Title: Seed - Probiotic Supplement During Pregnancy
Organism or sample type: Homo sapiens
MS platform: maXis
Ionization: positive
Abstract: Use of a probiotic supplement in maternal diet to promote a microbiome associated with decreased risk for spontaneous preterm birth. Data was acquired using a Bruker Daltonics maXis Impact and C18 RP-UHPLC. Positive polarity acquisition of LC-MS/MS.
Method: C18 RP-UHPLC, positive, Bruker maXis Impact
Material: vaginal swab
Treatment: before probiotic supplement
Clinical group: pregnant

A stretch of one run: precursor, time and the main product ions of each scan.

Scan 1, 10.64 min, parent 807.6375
803.539 | 7 / 803.883 | 16 / 804.223 | 17 / 804.556 | 11 / 807.635 | 1000

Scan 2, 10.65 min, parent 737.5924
737.592 | 1000

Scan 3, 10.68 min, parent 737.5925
737.592 | 1000

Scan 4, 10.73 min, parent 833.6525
117.956 | 7 / 309.279 | 6 / 833.652 | 1000

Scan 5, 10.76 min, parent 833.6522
833.523 | 12 / 833.650 | 1000

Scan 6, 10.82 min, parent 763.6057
117.956 | 11 / 184.070 | 65 / 760.590 | 10 / 761.601 | 8 / 763.607 | 1000

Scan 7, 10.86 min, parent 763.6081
117.959 | 16 / 184.070 | 53 / 760.582 | 11 / 763.607 | 1000

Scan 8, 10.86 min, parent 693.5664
115.966 | 7 / 693.565 | 1000

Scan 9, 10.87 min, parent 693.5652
693.376 | 6 / 693.453 | 12 / 693.566 | 1000

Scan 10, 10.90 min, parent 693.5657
693.565 | 1000

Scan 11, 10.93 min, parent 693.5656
693.566 | 1000

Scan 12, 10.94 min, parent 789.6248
184.071 | 20 / 789.623 | 1000
